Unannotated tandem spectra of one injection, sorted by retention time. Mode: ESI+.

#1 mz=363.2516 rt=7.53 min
   peak_mz  intensity
    97.065         45
   109.102         73
   111.043         64
   125.062         51
   137.096         61
   181.083         65
   205.087         61
   223.131         98
   361.270         52
   363.251        999

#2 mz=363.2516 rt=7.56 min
   peak_mz  intensity
   121.064         73
   121.102         57
   123.045         55
   123.079         93
   135.082         85
   137.095         84
   149.020         65
   157.018         55
   193.083         78
   195.102         53
   223.098         54
   223.129         69
   237.111         77
   249.189         54
   261.114         55
   305.139         54
   361.236         66
   363.250        999

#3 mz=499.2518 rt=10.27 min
   peak_mz  intensity
   121.062        228
   123.042        999
   123.081        194
   137.059        384
   163.073        197
   164.081        184
   165.052        158
   177.091        218
   179.067        268
   179.106        295
   181.082        406
   191.067        145
   193.083        290
   195.098        230
   197.079        316
   209.078        306
   223.095        256
   235.133        195
   237.112        765
   239.091        147
   251.128        343
   253.105        339
   267.124        165
   283.113        230
   293.134        168
   295.149        176
   367.173        180
   497.242        161

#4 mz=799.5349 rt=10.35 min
   peak_mz  intensity
   123.042         51
   137.057         47
   179.070         45
   184.074         97
   193.083         25
   195.100         59
   197.077         37
   209.077         59
   223.091         23
   237.111         63
   253.102         36
   255.117         23
   267.118         23
   271.117         24
   283.114         27
   311.146         23
   325.164         22
   367.169         28
   369.190         24
   381.189         27
   397.186         34
   413.178         23
   441.211         25
   519.294         98
   520.297         27
   521.310         99
   522.312         30
   799.534        999

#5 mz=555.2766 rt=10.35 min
   peak_mz  intensity
   123.042        999
   123.081        379
   137.058        460
   139.076        264
   153.052        248
   179.067        375
   181.084        598
   193.083        480
   195.100        549
   197.079        546
   209.079        505
   211.098        255
   223.094        396
   235.095        254
   237.110        637
   251.126        528
   253.104        395
   255.123        255
   267.119        332
   283.121        288
   293.138        285
   295.114        566
   295.152        530
   307.150        297
   309.169        339
   311.147        420
   323.148        317
   553.286        330

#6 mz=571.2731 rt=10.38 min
   peak_mz  intensity
   123.042        999
   137.057        403
   165.088        228
   179.068        341
   181.085        485
   193.085        316
   195.098        341
   197.079        613
   209.078        462
   223.092        287
   237.110        569
   251.123        255
   253.103        294
   253.140        255
   265.105        264
   267.118        281
   279.123        245
   283.116        296
   295.116        228
   295.150        309
   309.135        263
   309.163        229
   311.148        514
   323.151        360
   325.162        310
   327.140        283
   329.157        379
   569.318        231

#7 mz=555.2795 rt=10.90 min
   peak_mz  intensity
    97.064        267
   123.041        999
   123.081        303
   137.057        340
   139.075        209
   163.074        209
   179.068        294
   179.104        280
   181.083        326
   193.084        302
   195.099        237
   197.081        309
   209.078        369
   211.094        202
   223.095        275
   237.112        394
   251.127        250
   253.104        330
   264.267        196
   267.118        350
   293.169        219
   295.116        328
   295.151        446
   309.163        226
   311.149        344
   323.147        206
   553.274        262
   555.281        311

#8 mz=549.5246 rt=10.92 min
   peak_mz  intensity
    95.085        503
    97.065        831
    97.101        696
   109.101        578
   111.080        550
   121.102        380
   123.041        916
   123.081        472
   123.115        692
   125.096        362
   137.059        640
   137.096        376
   137.131        643
   139.113        433
   151.075        359
   151.149        459
   179.069        778
   181.084        518
   193.083        652
   197.078        533
   209.078        613
   235.133        357
   237.110        638
   267.123        421
   531.514        999
   532.516        522
   547.357        404
   547.510        507

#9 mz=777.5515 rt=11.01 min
   peak_mz  intensity
    97.066         62
   123.040         98
   137.059         67
   137.096         52
   179.067         46
   181.085         61
   193.082         67
   195.099         84
   197.078         81
   209.077         49
   211.095         53
   237.109         62
   253.105         42
   255.120         53
   311.147         41
   325.165         43
   337.271         45
   385.181         52
   387.197         44
   399.196         53
   401.178         45
   403.185         50
   415.196         48
   423.199         42
   497.311         75
   521.312        123
   522.310         53
   777.550        999

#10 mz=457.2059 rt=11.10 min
   peak_mz  intensity
    97.066        225
    99.044        163
   109.064        145
   121.063        245
   121.099        245
   123.041        999
   123.080        395
   137.058        472
   137.096        181
   153.092        163
   165.051        163
   179.069        220
   179.104        201
   181.086        234
   183.062        267
   193.083        181
   195.100        155
   197.079        496
   209.078        320
   211.094        230
   223.095        171
   235.130        181
   237.110        441
   251.127        234
   253.106        149
   255.120        366
   267.122        317
   295.150        386

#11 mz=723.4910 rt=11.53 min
   peak_mz  intensity
    97.065         26
   123.041         27
   123.082         24
   137.057         23
   195.100         29
   209.079         26
   237.109         45
   251.123         25
   271.118         22
   351.183         26
   381.188         25
   383.157         27
   439.204        154
   440.210         53
   495.267        845
   496.271        278
   497.275         35
   551.330        999
   552.333        345
   553.335         64
   607.391        910
   608.395        369
   609.398         65
   663.453        565
   664.457        274
   665.458         74
   685.437        570
   686.440        182

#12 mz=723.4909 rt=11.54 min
   peak_mz  intensity
   197.079         23
   237.112         24
   381.184         20
   383.141         28
   439.205        201
   440.208         51
   495.267        980
   496.270        326
   497.272         62
   551.329        999
   552.333        374
   553.337         78
   607.392        861
   608.394        360
   609.398         77
   663.453        551
   664.457        253
   665.462         78
   685.436        525
   686.439        219
   687.441         22

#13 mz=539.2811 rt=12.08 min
   peak_mz  intensity
   123.042        220
   123.080         88
   153.052         75
   177.089         73
   179.067        113
   181.085        158
   193.083        206
   195.098        174
   209.078        139
   221.115         96
   223.092         76
   235.131         76
   237.110        179
   251.124         89
   253.104         77
   253.145         79
   279.121        122
   281.132         77
   281.296        190
   282.280        999
   283.285        192
   293.135        103
   295.115        147
   295.151        143
   299.306        270
   311.143         94
   537.264         98
   539.280         72

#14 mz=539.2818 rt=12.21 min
   peak_mz  intensity
   121.062        243
   123.041        999
   137.058        339
   179.068        343
   181.084        545
   193.083        450
   195.100        437
   197.077        436
   209.078        455
   221.114        331
   223.095        270
   237.110        522
   251.127        435
   265.105        257
   267.120        276
   277.141        287
   281.102        252
   282.278        989
   283.120        261
   293.137        396
   295.117        602
   295.152        457
   299.306        304
   307.154        369
   309.167        239
   311.148        250
   537.259        560
   539.280        271

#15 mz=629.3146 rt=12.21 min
   peak_mz  intensity
   123.041        999
   137.057        466
   181.084        453
   193.083        343
   195.101        358
   197.080        770
   209.078        448
   223.094        215
   235.130        237
   237.109        536
   251.126        242
   253.105        250
   253.142        222
   255.122        456
   267.119        265
   283.116        225
   293.134        277
   295.115        215
   295.151        273
   307.154        256
   311.148        559
   323.146        529
   325.162        295
   327.142        413
   329.157        829
   341.158        504
   351.178        319
   353.158        252

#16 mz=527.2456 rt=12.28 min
   peak_mz  intensity
   121.062        170
   123.042        999
   137.057        436
   164.079        178
   165.052        228
   179.069        200
   179.103        172
   181.083        415
   193.084        302
   195.098        261
   197.080        436
   209.078        848
   211.093        230
   221.114        170
   223.093        438
   235.132        235
   237.110        332
   251.088        171
   251.125        354
   255.120        173
   265.103        251
   267.121        367
   279.119        277
   283.114        183
   339.179        172
   525.268        222
   525.297        196
   527.245        188

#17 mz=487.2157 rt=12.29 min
   peak_mz  intensity
   123.042        878
   137.057        526
   153.053        137
   165.052        164
   179.070        132
   179.105        129
   180.112        115
   181.083        360
   183.063        129
   193.083        247
   195.098        171
   197.079        594
   207.100        134
   209.079        999
   211.095        174
   221.114        156
   223.093        374
   235.128        118
   237.111        222
   251.128        168
   253.105        134
   255.123        167
   265.105        235
   267.123        308
   283.114        234
   295.152        135
   297.134        152
   357.153        177

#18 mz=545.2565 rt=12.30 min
   peak_mz  intensity
    97.065        167
   121.062        140
   123.042        999
   137.059        509
   179.070        169
   179.106        204
   181.085        346
   193.084        234
   195.101        317
   197.079        577
   209.080        700
   211.095        327
   223.093        309
   237.108        293
   251.092        159
   251.125        319
   253.104        203
   255.121        242
   267.122        400
   271.117        239
   281.136        171
   283.116        362
   293.135        218
   297.131        165
   311.150        157
   543.401        216
   543.445        282
   545.257        191

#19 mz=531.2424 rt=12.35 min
   peak_mz  intensity
   121.063        134
   123.042        999
   137.057        549
   165.054        187
   179.068        152
   181.082        335
   193.084        254
   195.099        111
   197.078        480
   209.079        400
   211.094        252
   221.114        146
   223.093        133
   237.108        228
   251.124        196
   253.106        220
   255.119        237
   267.118        190
   271.116        155
   281.134        114
   283.117        175
   291.120        118
   293.168        141
   295.152        135
   343.174        112
   529.261        159
   529.396        155
   529.457        265

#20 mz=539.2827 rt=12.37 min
   peak_mz  intensity
   123.041        968
   137.057        335
   153.052        291
   179.070        311
   179.106        320
   181.085        604
   193.083        407
   195.100        594
   197.077        311
   207.100        245
   209.079        692
   221.114        239
   223.094        530
   235.130        360
   237.110        999
   251.126        430
   265.106        405
   277.138        257
   279.122        245
   281.139        243
   282.280        857
   283.117        255
   293.135        278
   295.116        338
   295.152        378
   351.177        242
   537.265        386
   539.280        273

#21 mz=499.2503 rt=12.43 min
   peak_mz  intensity
   123.042        999
   137.058        409
   165.052        163
   177.088        223
   179.068        500
   179.106        237
   181.083        562
   193.084        260
   195.099        238
   197.079        468
   207.102        243
   209.078        672
   211.094        185
   223.095        335
   235.130        360
   237.109        716
   239.088        200
   251.125        211
   253.106        326
   253.139        176
   255.120        205
   267.119        169
   295.152        415
   307.150        163
   309.168        174
   367.169        182
   497.236        190
   497.276        174

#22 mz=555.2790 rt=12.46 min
   peak_mz  intensity
   123.041        999
   137.057        421
   165.053        189
   177.089        229
   179.067        508
   181.084        520
   193.084        353
   195.099        481
   197.079        293
   207.098        196
   209.078        509
   223.095        306
   235.130        203
   237.109        696
   251.090        217
   251.127        415
   253.106        271
   267.119        321
   277.139        300
   293.136        223
   295.117        415
   295.150        348
   309.138        248
   309.170        266
   311.144        363
   552.632        187
   553.291        307
   555.276        322

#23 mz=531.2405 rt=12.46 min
   peak_mz  intensity
   123.041        999
   137.057        597
   165.053        257
   179.067        162
   181.083        367
   183.064        149
   193.083        281
   195.100        320
   197.078        685
   209.078        423
   211.094        230
   223.094        207
   235.133        192
   237.109        348
   251.124        232
   255.121        293
   267.122        323
   269.132        147
   271.115        411
   283.116        198
   295.149        177
   311.149        174
   329.159        317
   341.162        157
   529.261        152
   529.380        195
   529.425        274
   529.454        272

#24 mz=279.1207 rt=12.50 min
   peak_mz  intensity
   123.042         66
   149.021         69
   165.093         77
   191.102        146
   208.101         55
   221.115        728
   222.117         56
   223.096         84
   223.135         66
   233.114        153
   259.094         60
   277.103        177
   277.137        199
   277.177        523
   279.121        999

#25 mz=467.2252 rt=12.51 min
   peak_mz  intensity
   121.066        191
   123.042        999
   137.057        359
   163.073        188
   177.089        265
   179.068        240
   179.104        248
   181.084        474
   193.083        384
   195.099        162
   209.078        528
   221.116        324
   223.092        436
   235.095        188
   235.133        348
   237.110        639
   251.094        166
   251.125        211
   253.103        214
   265.102        214
   267.118        287
   277.140        231
   279.120        313
   295.154        251
   325.160        164
   465.238        376
   465.277        245
   467.225        171

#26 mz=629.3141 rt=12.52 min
   peak_mz  intensity
   123.041        999
   137.057        453
   179.067        354
   181.084        595
   193.084        343
   195.101        403
   197.078        680
   209.077        668
   211.094        263
   223.091        344
   237.109        597
   251.090        255
   251.125        452
   253.104        343
   255.120        464
   265.104        230
   267.119        379
   295.152        247
   309.165        257
   311.144        551
   323.146        666
   327.142        360
   329.158        759
   341.159        306
   357.152        289
   367.171        257
   385.187        240
   627.306        230

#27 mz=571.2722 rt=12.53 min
   peak_mz  intensity
   121.062        180
   123.041        999
   137.059        468
   164.082        223
   177.089        188
   179.067        374
   181.083        449
   193.083        300
   195.100        262
   197.079        563
   209.079        379
   223.095        238
   235.129        179
   237.110        466
   251.125        257
   253.105        323
   255.121        330
   267.121        339
   271.117        237
   279.119        221
   283.116        201
   295.114        256
   295.151        333
   309.131        177
   311.147        280
   325.163        189
   329.158        380
   569.288        247

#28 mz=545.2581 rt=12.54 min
   peak_mz  intensity
   123.042        999
   137.058        425
   165.052        346
   179.067        306
   181.084        379
   193.082        389
   195.098        389
   197.078        749
   207.099        194
   209.078        719
   211.093        390
   221.116        174
   223.095        301
   237.109        283
   251.091        197
   251.127        354
   253.105        185
   255.120        294
   267.120        473
   271.116        278
   283.116        347
   295.116        188
   295.152        234
   311.143        209
   329.160        170
   357.147        208
   543.438        431
   545.256        240

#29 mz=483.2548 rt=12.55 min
   peak_mz  intensity
   121.062        184
   123.041        999
   137.056        328
   163.074        179
   165.051        145
   177.089        229
   179.069        280
   179.104        193
   181.083        478
   193.082        399
   195.099        273
   197.078        238
   209.079        577
   221.115        184
   223.092        377
   235.131        257
   237.110        549
   239.089        154
   251.089        184
   251.124        237
   253.106        299
   267.123        187
   277.143        168
   293.135        160
   295.151        422
   351.175        155
   481.245        225
   483.252        254

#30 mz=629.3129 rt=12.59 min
   peak_mz  intensity
   123.041        999
   137.058        590
   179.068        222
   181.082        447
   193.084        351
   195.100        283
   197.078        702
   209.079        549
   221.115        232
   223.095        295
   235.130        236
   237.110        389
   253.105        277
   255.120        451
   267.121        360
   271.116        213
   295.115        206
   295.150        302
   311.147        422
   313.159        232
   323.148        531
   325.160        348
   327.143        290
   329.157        572
   339.143        240
   341.159        430
   369.188        334
   627.322        198

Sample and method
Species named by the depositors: Homo sapiens
Acquired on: maXis
Extract: ethanol
Method: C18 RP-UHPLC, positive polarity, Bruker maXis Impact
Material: pear.A
Data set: CIAO C18-LC-MS/MS Positive Polarity
MassIVE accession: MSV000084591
